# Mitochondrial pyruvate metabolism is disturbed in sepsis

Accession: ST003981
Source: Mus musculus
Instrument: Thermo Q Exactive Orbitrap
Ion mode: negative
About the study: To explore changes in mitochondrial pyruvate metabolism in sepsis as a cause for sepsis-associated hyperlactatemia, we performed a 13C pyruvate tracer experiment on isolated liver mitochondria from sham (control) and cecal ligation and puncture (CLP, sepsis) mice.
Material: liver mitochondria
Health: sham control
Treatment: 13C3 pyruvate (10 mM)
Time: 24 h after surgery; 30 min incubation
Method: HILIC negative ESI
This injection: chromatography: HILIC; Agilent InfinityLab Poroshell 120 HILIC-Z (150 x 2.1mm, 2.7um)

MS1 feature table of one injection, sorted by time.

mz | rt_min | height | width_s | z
628.056 | 13.99 | 1.1e6 | 22 | -
90.019 | 14.00 | 1.4e7 | 2 | -
132.029 | 14.01 | 1.7e6 | 17 | -
134.036 | 14.02 | 8.6e6 | 2 | -
150.040 | 14.02 | 6.9e6 | 6 | -
167.065 | 14.04 | 6.3e5 | 19 | -
116.928 | 14.05 | 1.4e7 | 9 | -
202.108 | 14.05 | 7.1e6 | 14 | -
161.045 | 14.05 | 6.0e6 | 63 | -
197.043 | 14.05 | 2.7e6 | 34 | 1
89.043 | 14.05 | 2.0e6 | 17 | -
166.051 | 14.05 | 5.6e5 | 45 | -
154.051 | 14.06 | 6.7e5 | 22 | -
163.025 | 14.06 | 6.2e5 | 40 | -
135.019 | 14.06 | 6.1e5 | 35 | -
150.040 | 14.09 | 9.8e6 | 6 | 1
130.944 | 14.09 | 8.5e6 | 6 | -
169.012 | 14.12 | 8.8e5 | 45 | -
116.928 | 14.13 | 1.5e7 | 5 | -
202.108 | 14.13 | 1.0e7 | 5 | -
214.181 | 14.13 | 6.3e6 | 125 | -
129.019 | 14.13 | 6.0e6 | 42 | -
172.958 | 14.13 | 3.1e6 | 140 | -
254.102 | 14.13 | 2.0e6 | 45 | 1
154.947 | 14.13 | 6.4e5 | 79 | -
183.027 | 14.13 | 4.6e5 | 76 | -
130.944 | 14.15 | 8.4e6 | 4 | -
99.009 | 14.15 | 1.7e6 | 116 | -
127.001 | 14.15 | 1.4e6 | 145 | -
202.108 | 14.18 | 1.2e7 | 3 | -
161.045 | 14.19 | 6.6e6 | 3 | -
131.035 | 14.19 | 6.1e6 | 63 | -
94.981 | 14.19 | 2.6e6 | 317 | -
128.035 | 14.19 | 2.4e6 | 25 | -
170.046 | 14.19 | 9.8e5 | 18 | -
210.038 | 14.20 | 8.4e5 | 16 | -
130.087 | 14.20 | 6.1e5 | 73 | -
116.928 | 14.24 | 1.5e7 | 6 | -
147.012 | 14.24 | 1.2e6 | 21 | -
287.980 | 14.25 | 6.1e5 | 23 | -
129.092 | 14.27 | 9.7e5 | 88 | -
588.075 | 14.28 | 5.7e5 | 18 | -
182.118 | 14.28 | 5.5e5 | 95 | -
116.928 | 14.34 | 1.5e7 | 9 | -
149.027 | 14.34 | 2.3e6 | 17 | -
147.021 | 14.35 | 2.6e6 | 16 | -
96.960 | 14.36 | 6.9e6 | 38 | -
150.031 | 14.36 | 3.6e6 | 17 | -
149.009 | 14.36 | 7.6e5 | 39 | -
148.024 | 14.37 | 2.3e6 | 18 | -
270.134 | 14.37 | 5.8e5 | 36 | -
105.038 | 14.37 | 5.8e5 | 17 | -
104.034 | 14.37 | 5.1e5 | 16 | -
101.024 | 14.39 | 1.5e7 | 10 | 1
161.045 | 14.39 | 5.9e6 | 79 | -
260.149 | 14.39 | 5.7e5 | 135 | -
286.165 | 14.42 | 7.1e5 | 134 | -
166.996 | 14.43 | 2.6e6 | 27 | -
200.949 | 14.43 | 4.7e5 | 23 | -
118.998 | 14.44 | 1.1e6 | 23 | -
299.920 | 14.44 | 5.5e5 | 17 | -
412.164 | 14.44 | 4.7e5 | 17 | -
146.017 | 14.45 | 2.4e6 | 25 | 1
193.028 | 14.46 | 4.5e5 | 42 | -
244.938 | 14.48 | 1.1e6 | 23 | -
276.964 | 14.51 | 4.8e5 | 14 | -
203.111 | 14.53 | 2.4e6 | 46 | -
346.053 | 14.53 | 1.5e6 | 19 | 1
147.021 | 14.53 | 1.1e6 | 5 | -
242.175 | 14.54 | 5.1e5 | 75 | -
173.082 | 14.55 | 4.8e6 | 63 | -
124.040 | 14.55 | 6.9e5 | 45 | -
113.061 | 14.56 | 1.2e6 | 57 | -
90.995 | 14.57 | 6.6e5 | 6 | -
116.928 | 14.59 | 1.5e7 | 8 | -
141.056 | 14.59 | 2.5e6 | 191 | -
183.060 | 14.59 | 1.8e6 | 16 | -
201.076 | 14.59 | 9.6e5 | 29 | -
165.050 | 14.59 | 6.2e5 | 14 | -
99.006 | 14.59 | 5.0e5 | 129 | -
155.071 | 14.60 | 1.2e7 | 17 | -
131.071 | 14.60 | 1.4e6 | 60 | -
215.184 | 14.60 | 8.0e5 | 129 | -
90.995 | 14.61 | 1.0e6 | 3 | -
97.066 | 14.61 | 6.4e5 | 47 | -
147.030 | 14.64 | 2.4e6 | 4 | -
90.995 | 14.66 | 1.3e6 | 3 | -
580.046 | 14.68 | 8.2e5 | 25 | -
558.064 | 14.69 | 1.3e7 | 21 | 1
181.040 | 14.70 | 5.3e5 | 6 | -
150.067 | 14.71 | 2.1e6 | 16 | -
149.064 | 14.73 | 2.3e6 | 18 | -
312.995 | 14.73 | 6.7e5 | 16 | -
560.069 | 14.73 | 5.3e5 | 18 | -
148.060 | 14.74 | 5.9e5 | 16 | -
151.071 | 14.75 | 3.0e6 | 17 | -
147.057 | 14.75 | 2.6e6 | 16 | -
181.041 | 14.75 | 7.8e5 | 6 | -
88.988 | 14.76 | 1.1e7 | 36 | -
175.097 | 14.76 | 9.5e6 | 18 | -
156.066 | 14.77 | 9.1e5 | 57 | -
89.015 | 14.79 | 7.9e5 | 31 | -
170.991 | 14.79 | 5.9e5 | 42 | -
280.969 | 14.81 | 2.2e6 | 23 | -
145.050 | 14.83 | 3.6e6 | 61 | 1
238.108 | 14.83 | 8.3e5 | 185 | -
440.048 | 14.84 | 3.6e6 | 22 | -
442.047 | 14.88 | 1.6e6 | 20 | -
217.966 | 14.88 | 1.2e6 | 23 | -
441.052 | 14.88 | 5.6e5 | 21 | -
180.041 | 14.89 | 5.9e6 | 24 | -
363.095 | 14.89 | 2.6e6 | 17 | -
293.021 | 14.89 | 5.6e5 | 17 | -
385.077 | 14.89 | 4.6e5 | 15 | -
116.928 | 14.90 | 1.2e7 | 10 | -
155.071 | 14.90 | 1.2e7 | 3 | -
203.026 | 14.90 | 5.0e6 | 23 | -
118.041 | 14.90 | 4.9e6 | 24 | -
163.034 | 14.90 | 4.6e6 | 24 | -
183.049 | 14.90 | 1.5e6 | 22 | -
71.014 | 14.90 | 7.6e5 | 283 | -
181.049 | 14.92 | 7.2e5 | 5 | -
97.029 | 14.94 | 1.7e6 | 33 | -
155.071 | 14.98 | 1.3e7 | 5 | -
147.030 | 14.98 | 1.4e6 | 6 | -
275.016 | 14.99 | 8.4e5 | 19 | -
184.985 | 15.00 | 6.3e5 | 20 | -
155.071 | 15.05 | 1.5e7 | 18 | 1
116.928 | 15.05 | 1.4e7 | 5 | -
111.081 | 15.05 | 8.2e6 | 46 | 1
224.056 | 15.05 | 2.1e6 | 33 | -
200.129 | 15.05 | 1.9e6 | 76 | -
176.909 | 15.05 | 4.8e5 | 299 | -
293.149 | 15.05 | 4.6e5 | 18 | -
202.108 | 15.09 | 8.5e6 | 11 | -
175.097 | 15.10 | 1.2e7 | 28 | 1
402.993 | 15.10 | 7.5e5 | 20 | -
186.973 | 15.10 | 7.3e5 | 132 | -
116.928 | 15.11 | 1.5e7 | 5 | -
145.087 | 15.11 | 1.1e7 | 40 | 1
147.030 | 15.11 | 1.7e6 | 9 | -
205.035 | 15.11 | 1.6e6 | 25 | -
113.022 | 15.11 | 1.0e6 | 136 | -
164.092 | 15.11 | 8.9e5 | 21 | -
90.019 | 15.17 | 1.5e7 | 3 | -
147.030 | 15.17 | 1.6e6 | 2 | -
177.040 | 15.18 | 1.3e6 | 45 | -
185.009 | 15.21 | 1.1e6 | 19 | -
300.180 | 15.21 | 1.0e6 | 59 | -
142.020 | 15.21 | 8.5e5 | 159 | -
159.066 | 15.22 | 1.8e6 | 68 | -
147.030 | 15.22 | 1.7e6 | 4 | -
359.082 | 15.22 | 9.7e5 | 17 | -
240.160 | 15.22 | 8.3e5 | 59 | -
140.035 | 15.28 | 6.1e5 | 32 | -
379.069 | 15.30 | 4.7e5 | 17 | -
219.050 | 15.32 | 6.6e5 | 57 | -
208.134 | 15.33 | 2.7e6 | 102 | 1
147.030 | 15.33 | 1.7e6 | 5 | -
302.159 | 15.33 | 6.3e5 | 63 | -
286.237 | 15.33 | 6.2e5 | 56 | -
200.092 | 15.33 | 3.0e6 | 44 | 1
170.118 | 15.33 | 2.5e6 | 130 | -
186.113 | 15.33 | 1.6e6 | 101 | -
243.134 | 15.37 | 5.7e5 | 18 | -
130.944 | 15.38 | 1.1e7 | 81 | -
155.002 | 15.38 | 6.4e6 | 87 | -
147.030 | 15.38 | 1.6e6 | 4 | -
244.154 | 15.41 | 5.6e5 | 134 | -
100.934 | 15.46 | 6.6e6 | 8 | -
125.061 | 15.46 | 2.8e6 | 38 | -
228.123 | 15.46 | 2.2e6 | 36 | -
127.076 | 15.46 | 1.8e6 | 116 | 1
147.030 | 15.46 | 1.5e6 | 7 | -
272.113 | 15.47 | 1.6e6 | 37 | -
136.077 | 15.47 | 7.1e5 | 132 | -
254.060 | 15.50 | 9.5e5 | 23 | -
116.928 | 15.56 | 1.5e7 | 3 | -
664.117 | 15.56 | 8.5e5 | 23 | 1
115.040 | 15.57 | 5.1e6 | 22 | -
280.157 | 15.58 | 1.7e6 | 32 | -
572.080 | 15.60 | 8.5e5 | 23 | -
147.030 | 15.61 | 1.4e6 | 6 | -
130.944 | 15.64 | 1.1e7 | 8 | -
141.017 | 15.66 | 1.5e7 | 16 | -
143.035 | 15.66 | 8.7e6 | 34 | 1
155.002 | 15.66 | 5.5e6 | 89 | -
99.045 | 15.66 | 2.1e6 | 33 | 1
147.030 | 15.66 | 1.4e6 | 8 | -
130.944 | 15.70 | 1.1e7 | 5 | -
161.045 | 15.78 | 5.3e6 | 23 | -
121.029 | 15.78 | 4.4e6 | 57 | 1
226.071 | 15.78 | 2.3e6 | 32 | -
263.139 | 15.78 | 1.4e6 | 24 | -
130.944 | 15.79 | 1.1e7 | 7 | -
161.009 | 15.84 | 4.6e5 | 23 | -
173.009 | 15.85 | 4.0e6 | 12 | 1
156.103 | 15.90 | 5.7e6 | 93 | -
99.081 | 15.90 | 9.4e5 | 52 | -
101.061 | 15.91 | 9.7e5 | 63 | -
